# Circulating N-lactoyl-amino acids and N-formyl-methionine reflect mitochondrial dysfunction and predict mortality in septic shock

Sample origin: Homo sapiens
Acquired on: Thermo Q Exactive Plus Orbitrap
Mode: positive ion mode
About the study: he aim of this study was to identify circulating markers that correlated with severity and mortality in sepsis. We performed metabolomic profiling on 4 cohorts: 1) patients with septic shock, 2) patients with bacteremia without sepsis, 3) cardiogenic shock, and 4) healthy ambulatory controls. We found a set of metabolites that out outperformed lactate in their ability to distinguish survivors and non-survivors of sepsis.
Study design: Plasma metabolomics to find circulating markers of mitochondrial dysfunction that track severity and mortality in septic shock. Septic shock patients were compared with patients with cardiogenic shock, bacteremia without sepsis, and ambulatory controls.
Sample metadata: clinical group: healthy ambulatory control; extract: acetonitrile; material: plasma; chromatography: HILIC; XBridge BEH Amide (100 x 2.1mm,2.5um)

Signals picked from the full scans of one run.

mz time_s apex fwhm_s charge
616.496 347 4.4e5 6 -
582.995 347 4.2e5 13 -
792.964 347 4.0e5 8 -
629.481 347 3.8e5 5 -
978.004 347 3.7e5 8 -
802.518 347 3.5e5 6 -
135.003 347 3.3e5 16 -
940.995 347 3.1e5 6 -
804.945 347 3.1e5 5 -
90.055 347 2.9e5 12 -
212.972 347 2.8e5 33 -
628.477 347 2.5e5 5 -
75.444 348 9.1e5 11 -
773.499 348 8.7e5 8 2
867.482 348 6.3e5 10 -
500.992 348 6.0e5 20 -
908.484 348 5.9e5 7 -
628.958 348 5.8e5 9 -
84.556 348 5.3e5 9 -
679.515 348 4.7e5 11 -
780.983 348 4.2e5 5 -
156.042 348 4.2e5 13 -
640.939 348 3.6e5 6 -
989.985 348 3.3e5 7 -
973.447 348 3.1e5 16 -
937.505 348 3.1e5 14 -
93.667 348 2.9e5 13 -
87.749 348 2.5e5 21 -
422.885 348 2.1e5 8 -
504.887 348 1.6e5 9 -
104.956 349 8.8e5 15 -
802.020 349 8.7e5 7 -
418.989 349 6.8e5 21 -
669.959 349 5.7e5 10 -
855.502 349 5.0e5 8 -
739.983 349 3.5e5 11 -
763.943 349 3.1e5 7 -
244.954 349 3.1e5 22 -
532.980 349 2.7e5 7 -
638.012 350 9.3e5 9 -
919.963 350 8.4e5 15 -
756.458 350 8.2e5 10 -
744.477 350 8.1e5 17 -
896.003 350 7.7e5 8 2
826.481 350 7.4e5 10 -
90.977 350 6.8e5 33 -
268.848 350 6.4e5 8 -
937.003 350 6.1e5 9 -
814.500 350 5.7e5 9 -
657.979 350 5.7e5 8 -
268.971 350 5.5e5 15 -
949.484 350 4.5e5 10 2
920.464 350 4.4e5 13 -
664.997 350 3.8e5 13 -
809.441 350 3.8e5 6 -
555.000 350 3.5e5 13 -
843.521 350 3.0e5 10 -
108.249 350 2.1e5 17 -
703.476 352 1.0e6 20 -
186.984 352 8.4e5 33 -
269.022 352 8.3e5 17 -
350.984 352 8.2e5 18 -
785.479 352 7.5e5 16 -
172.980 352 6.3e5 33 -
105.004 352 6.1e5 9 -
960.963 352 5.3e5 10 2
486.488 352 5.3e5 13 -
884.022 352 5.3e5 7 -
251.983 352 4.8e5 18 -
87.218 352 3.6e5 11 -
187.023 352 3.4e5 31 -
128.947 352 3.3e5 25 -
278.944 352 3.2e5 20 -
474.000 352 2.8e5 11 -
756.960 352 2.5e5 9 -
229.155 353 7.9e5 6 -
251.137 353 5.0e5 5 -
633.955 353 4.0e5 26 -
598.991 353 2.2e5 7 -
105.065 353 2.1e5 17 -
797.962 353 2.0e5 7 -
444.984 353 1.9e5 10 -
207.014 354 1.0e6 5 -
529.011 354 1.0e6 6 2
789.023 354 9.4e5 6 -
847.064 354 9.2e5 6 -
377.028 354 9.2e5 6 -
459.031 354 9.2e5 6 -
540.991 354 9.1e5 5 -
605.101 354 8.6e5 3 -
687.104 354 8.1e5 3 -
663.996 354 8.1e5 5 -
693.016 354 8.1e5 5 -
652.015 354 7.7e5 6 -
499.990 354 7.3e5 6 -
593.973 354 7.2e5 6 -
488.010 354 7.0e5 5 -
871.026 354 6.2e5 6 -
371.020 354 5.8e5 6 -
704.999 354 5.2e5 5 -
